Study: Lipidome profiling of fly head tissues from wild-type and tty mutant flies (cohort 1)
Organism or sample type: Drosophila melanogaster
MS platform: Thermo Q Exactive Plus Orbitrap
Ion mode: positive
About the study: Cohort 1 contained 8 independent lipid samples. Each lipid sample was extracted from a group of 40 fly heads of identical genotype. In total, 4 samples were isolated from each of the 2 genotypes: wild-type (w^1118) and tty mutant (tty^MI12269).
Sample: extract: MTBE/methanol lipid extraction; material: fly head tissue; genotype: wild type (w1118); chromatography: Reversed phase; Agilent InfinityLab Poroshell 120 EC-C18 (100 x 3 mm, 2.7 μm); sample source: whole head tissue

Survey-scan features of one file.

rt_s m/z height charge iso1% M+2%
754 785.531 1.6e5 - - -
754 487.419 9.7e4 - - -
754 449.912 6.8e4 - - -
754 948.653 6.7e4 - - -
754 804.574 5.4e4 - - -
754 843.558 4.5e5 - - -
754 788.508 3.0e5 - - -
754 742.561 2.3e5 - - -
754 731.532 1.9e5 - - -
754 416.410 1.6e5 1 33 -
754 752.543 1.1e5 - - -
754 859.580 1.0e5 - - -
754 524.604 8.9e4 - - -
754 710.518 7.3e4 - - -
754 871.530 6.9e4 - - -
754 450.277 5.1e4 - - -
754 797.521 5.0e4 - - -
755 714.507 3.7e5 - - -
755 789.574 1.8e5 - - -
755 670.525 1.6e5 - - -
755 899.505 1.6e5 - - -
755 595.566 1.1e5 - - -
755 371.352 9.1e4 - - -
755 526.447 7.1e4 - - -
755 748.548 4.3e5 1 46 -
755 498.415 4.2e5 - - -
755 589.519 3.6e5 - - -
755 867.578 2.9e5 - - -
755 750.504 2.1e5 1 51 -
755 665.495 1.7e5 - - -
755 393.372 1.2e5 - - -
755 865.539 1.1e5 - - -
755 747.536 1.1e5 - - -
755 553.510 9.4e4 - - -
755 322.186 8.2e4 - - -
755 798.527 7.8e4 1 56 -
755 374.326 6.5e4 - - -
755 706.501 6.4e4 - - -
756 849.549 2.7e5 - - -
756 692.549 2.2e5 1 40 -
756 796.518 2.0e5 - - -
756 675.523 1.9e5 - - -
756 818.590 1.5e5 1 48 -
756 800.520 1.1e5 - - -
756 856.570 1.1e5 - - -
756 756.560 8.8e4 - - -
756 898.598 7.3e4 - - -
756 962.669 7.2e4 - - -
756 383.315 6.3e4 - - -
756 753.547 6.1e4 - - -
756 526.411 5.5e4 - - -
756 887.648 5.1e4 - - -
756 399.347 4.2e5 1 28 -
756 700.489 3.2e5 1 46 -
756 486.415 2.9e5 - - -
756 798.564 1.8e5 - - -
756 794.722 1.5e5 1 57 -
756 743.565 1.0e5 - - -
756 402.227 6.0e4 - - -
756 331.002 5.5e4 - - -
756 603.359 5.4e4 - - -
757 492.478 1.7e5 - - -
757 393.334 1.3e5 - - -
757 636.400 8.6e4 - - -
757 795.514 4.3e5 - - -
757 829.563 3.6e5 - - -
757 431.179 2.1e5 - - -
757 935.752 1.8e5 - - -
757 530.478 1.7e5 - - -
757 789.511 1.4e5 - - -
757 595.362 1.2e5 - - -
757 388.329 8.3e4 - - -
757 355.348 6.5e4 - - -
758 866.575 5.5e5 - - -
758 774.564 4.2e5 1 45 -
758 544.494 3.9e5 1 30 -
758 518.422 2.0e5 - - -
758 590.522 1.9e5 - - -
758 715.511 1.7e5 - - -
758 413.362 1.3e5 - - -
758 644.403 1.3e5 2 49 -
758 379.393 8.4e4 - - -
758 820.960 6.7e4 2 77 -
758 514.447 6.6e4 - - -
758 812.538 2.9e5 - - -
758 655.478 2.4e5 1 39 -
758 718.528 2.2e5 - - -
758 897.596 1.6e5 - - -
758 408.311 1.5e5 - - -
758 820.560 1.0e5 - - -
758 407.166 9.5e4 - - -
758 1081.699 7.5e4 - - -
758 749.521 7.4e4 - - -
758 381.336 7.3e4 - - -
758 429.430 7.2e4 - - -
758 556.493 6.0e4 - - -
758 365.341 5.8e4 - - -
758 554.514 5.0e4 - - -
759 806.554 3.9e5 - - -
759 387.326 2.6e5 - - -
759 495.345 1.8e5 - - -
759 516.462 1.1e5 - - -
759 936.755 9.5e4 - - -
759 432.182 7.0e4 - - -
759 355.320 9.9e4 - - -
759 595.448 8.8e4 - - -
760 566.913 6.8e4 - - -
761 492.194 7.8e4 - - -
761 541.354 7.3e4 - - -
761 477.424 1.2e5 - - -
761 904.591 1.1e5 - - -
761 363.304 9.0e4 - - -
761 596.453 7.1e4 - - -
761 808.560 6.9e4 - - -
761 801.575 6.8e4 - - -
761 422.326 5.6e4 - - -
761 420.295 4.9e4 - - -
762 663.507 1.8e5 - - -
762 482.457 1.2e5 - - -
762 546.473 9.4e4 - - -
762 761.495 9.2e4 - - -
762 495.441 6.5e4 - - -
762 674.475 3.4e5 - - -
762 501.390 1.6e5 - - -
762 778.558 1.4e5 - - -
762 594.944 1.3e5 2 57 -
762 595.472 1.2e5 1 58 -
762 825.549 1.1e5 - - -
762 558.509 1.0e5 - - -
762 708.457 9.9e4 - - -
762 850.550 9.7e4 - - -
762 459.395 8.7e4 - - -
762 823.596 8.1e4 - - -
762 650.005 7.8e4 - - -
762 393.409 7.1e4 - - -
762 427.378 6.3e4 - - -
762 386.363 6.2e4 - - -
762 835.581 6.2e4 - - -
762 705.117 5.6e4 - - -
763 672.541 4.4e5 1 47 -
763 740.543 3.1e5 1 50 -
763 638.466 2.3e5 1 24 -
763 523.300 1.8e5 - - -
763 892.591 1.5e5 - - -
763 658.441 1.3e5 - - -
763 740.521 1.0e5 - - -
763 404.410 9.7e4 - - -
763 580.529 9.4e4 - - -
763 742.478 9.3e4 - - -
763 805.643 9.2e4 - - -
763 450.277 9.0e4 - - -
763 392.264 8.5e4 - - -
763 435.315 7.4e4 - - -
763 316.126 6.6e4 - - -
763 708.399 6.2e4 - - -
763 398.342 4.5e5 - - -
763 395.349 4.2e5 - - -
763 645.496 2.8e5 1 48 -
763 777.524 1.9e5 - - -
763 760.492 1.7e5 - - -
763 691.555 1.6e5 - - -
763 407.388 1.3e5 - - -
763 594.860 1.3e5 - - -
763 399.178 8.4e4 - - -
763 355.357 7.4e4 - - -
764 807.558 2.6e5 - - -
764 596.489 1.4e5 - - -
764 801.941 1.3e5 - - -
764 675.479 1.3e5 - - -
764 308.279 1.3e5 - - -
764 723.517 1.0e5 - - -
764 569.305 9.6e4 - - -
764 411.420 9.1e4 - - -
764 851.731 8.2e4 - - -
764 362.339 7.2e4 - - -
764 424.297 6.5e4 - - -
764 688.481 2.2e5 - - -
764 759.456 1.3e5 2 65 -
764 732.518 8.5e4 - - -
764 301.141 7.5e4 - - -
764 776.570 7.3e4 - - -
764 654.530 5.6e4 - - -
764 774.448 4.9e4 - - -
765 675.508 5.6e5 1 45 -
765 776.519 4.4e5 - - -
765 690.552 3.1e5 - - -
765 418.425 1.8e5 1 31 -
765 367.227 1.5e5 - - -
765 748.498 1.3e5 1 61 -
765 396.353 1.2e5 - - -
765 363.228 1.0e5 - - -
765 393.315 8.6e4 - - -
765 764.508 2.2e5 1 59 -
765 424.415 1.1e5 - - -
765 383.352 8.1e4 - - -
765 674.547 6.6e4 - - -
765 544.457 6.2e4 - - -
766 832.569 2.7e5 - - -
766 395.331 2.5e5 - - -
766 801.551 1.9e5 - - -
